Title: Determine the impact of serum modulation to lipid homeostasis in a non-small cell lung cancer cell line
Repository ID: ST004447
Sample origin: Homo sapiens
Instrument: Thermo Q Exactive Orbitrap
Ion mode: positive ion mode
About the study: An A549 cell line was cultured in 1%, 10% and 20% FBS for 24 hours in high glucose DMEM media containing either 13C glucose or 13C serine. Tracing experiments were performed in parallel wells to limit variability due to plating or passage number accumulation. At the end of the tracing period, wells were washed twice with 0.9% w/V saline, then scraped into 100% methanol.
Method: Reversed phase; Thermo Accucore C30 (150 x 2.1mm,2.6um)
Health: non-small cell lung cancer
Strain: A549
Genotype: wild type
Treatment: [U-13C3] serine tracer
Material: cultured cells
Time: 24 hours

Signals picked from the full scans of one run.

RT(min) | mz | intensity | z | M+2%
32.33 | 481.443 | 4.5e5 | - | -
32.33 | 332.331 | 9.7e4 | - | -
32.34 | 297.082 | 6.8e5 | - | -
32.34 | 483.459 | 2.5e5 | - | -
32.52 | 511.490 | 3.0e5 | - | -
32.53 | 551.483 | 2.4e5 | - | -
32.59 | 588.316 | 1.2e5 | - | -
32.70 | 285.100 | 2.4e5 | - | -
32.70 | 373.098 | 1.9e5 | - | -
32.71 | 630.331 | 1.7e5 | - | -
32.71 | 253.195 | 1.2e5 | - | -
32.73 | 505.496 | 9.2e4 | - | -
32.78 | 567.555 | 1.3e5 | - | -
32.81 | 910.257 | 9.1e4 | - | -
32.84 | 836.236 | 9.5e4 | - | -
32.88 | 783.777 | 1.4e5 | - | -
32.88 | 552.485 | 9.5e4 | - | -
32.90 | 607.546 | 1.0e5 | - | -
32.91 | 369.351 | 1.2e5 | - | -
32.94 | 782.774 | 2.5e5 | - | -
32.96 | 251.149 | 1.1e5 | - | -
33.04 | 477.464 | 1.1e5 | - | -
33.09 | 283.121 | 1.9e5 | - | -
33.11 | 465.448 | 1.1e5 | - | -
33.15 | 523.490 | 1.2e5 | - | -
33.18 | 266.159 | 2.8e5 | - | -
33.18 | 579.514 | 1.5e5 | 1 | -
33.19 | 227.022 | 1.6e5 | - | -
33.21 | 249.184 | 9.3e4 | - | -
33.26 | 630.331 | 1.5e5 | - | -
33.43 | 523.452 | 1.8e5 | - | -
33.59 | 721.576 | 9.6e4 | - | -
33.63 | 1335.242 | 1.0e5 | - | -
33.64 | 586.270 | 8.2e5 | - | -
33.64 | 369.428 | 1.0e5 | - | -
33.66 | 1015.180 | 1.1e5 | - | -
33.67 | 1079.192 | 1.1e5 | - | -
33.68 | 368.425 | 4.0e5 | - | -
33.69 | 224.063 | 1.5e5 | - | -
33.81 | 951.168 | 1.1e5 | - | -
33.88 | 1207.217 | 1.1e5 | - | -
33.96 | 203.052 | 1.7e5 | - | -
33.97 | 254.161 | 2.9e5 | - | -
34.05 | 337.074 | 2.5e5 | - | -
34.07 | 1143.205 | 1.1e5 | - | -
34.09 | 361.326 | 9.7e4 | - | -
34.14 | 685.435 | 1.3e5 | - | -
34.14 | 327.141 | 1.0e5 | - | -
34.15 | 329.156 | 1.3e5 | - | -
34.20 | 360.323 | 3.8e5 | - | -
34.25 | 240.109 | 8.2e5 | - | -
34.25 | 384.193 | 1.8e5 | - | -
34.29 | 389.250 | 1.4e5 | - | -
34.30 | 241.101 | 4.4e5 | - | -
34.30 | 284.073 | 1.8e5 | - | -
34.33 | 341.028 | 1.1e5 | - | -
34.34 | 425.214 | 1.1e5 | - | -
34.34 | 469.168 | 9.5e4 | - | -
34.35 | 263.083 | 1.0e5 | - | -
34.38 | 393.297 | 1.8e5 | 1 | -
34.51 | 821.377 | 1.1e5 | - | -
34.53 | 299.065 | 1.3e5 | - | -
34.54 | 411.093 | 2.7e5 | - | -
34.54 | 419.044 | 1.5e5 | - | -
34.55 | 277.082 | 3.8e5 | - | -
34.56 | 299.043 | 2.5e5 | - | -
34.56 | 271.115 | 2.1e5 | - | -
34.56 | 285.065 | 1.1e5 | - | -
34.57 | 485.112 | 1.3e5 | - | -
34.59 | 365.105 | 8.2e5 | - | -
34.60 | 351.057 | 1.4e5 | - | -
34.60 | 343.208 | 1.4e5 | - | -
34.61 | 262.091 | 1.9e5 | - | -
34.61 | 256.104 | 1.1e5 | - | -
34.61 | 604.245 | 1.0e5 | - | -
34.63 | 216.922 | 1.7e5 | - | -
34.64 | 360.149 | 1.9e5 | - | -
34.66 | 277.061 | 1.3e5 | - | -
34.68 | 366.108 | 1.1e5 | - | -
34.69 | 301.140 | 1.3e5 | - | -
34.70 | 413.120 | 2.6e5 | - | -
34.70 | 591.224 | 1.6e5 | - | -
34.74 | 487.032 | 9.3e4 | - | -
34.75 | 400.167 | 1.0e5 | - | -
34.75 | 566.891 | 9.3e4 | - | -
34.76 | 519.241 | 1.7e5 | - | -
34.76 | 646.275 | 1.1e5 | - | -
34.78 | 420.884 | 1.5e5 | - | -
34.78 | 242.925 | 1.2e5 | - | -
34.78 | 343.136 | 1.1e5 | - | -
34.82 | 294.938 | 1.3e5 | - | -
34.83 | 362.926 | 1.9e5 | - | -
34.83 | 217.104 | 1.6e5 | - | -
34.83 | 427.067 | 1.5e5 | - | -
34.84 | 630.331 | 1.2e5 | - | -
34.85 | 341.099 | 6.7e5 | - | -
34.85 | 226.951 | 6.6e5 | - | -
34.85 | 645.272 | 3.3e5 | - | -
34.85 | 258.110 | 2.7e5 | - | -
34.85 | 575.256 | 2.6e5 | - | -
34.85 | 430.913 | 2.5e5 | - | -
34.85 | 498.901 | 1.9e5 | - | -
34.85 | 661.246 | 1.0e5 | - | -
34.85 | 352.897 | 1.0e5 | - | -
34.85 | 488.872 | 9.9e4 | - | -
35.26 | 218.175 | 2.0e5 | - | -
35.28 | 203.176 | 2.0e5 | 1 | -
35.39 | 250.202 | 1.2e5 | 1 | -
35.41 | 220.191 | 4.9e5 | - | -
35.41 | 234.207 | 1.4e5 | 1 | -
35.43 | 278.233 | 1.3e5 | 1 | -
35.43 | 234.170 | 9.6e4 | 1 | -
35.47 | 220.040 | 1.8e5 | - | -
35.49 | 236.186 | 1.6e5 | - | -
35.49 | 250.202 | 1.5e5 | - | -
35.49 | 234.171 | 1.4e5 | 1 | -
35.49 | 248.186 | 1.1e5 | - | -
35.49 | 204.160 | 1.0e5 | - | -
35.49 | 216.160 | 1.0e5 | - | -
35.49 | 232.191 | 1.0e5 | - | -
35.51 | 206.176 | 1.7e5 | - | -
35.52 | 220.191 | 4.8e5 | 1 | -
35.52 | 218.176 | 2.4e5 | 1 | -
35.52 | 219.171 | 1.0e5 | - | -
35.65 | 220.191 | 2.6e5 | - | -
35.82 | 220.040 | 4.1e5 | - | -
35.84 | 318.793 | 9.4e4 | - | -
35.88 | 573.252 | 4.2e5 | 1 | -
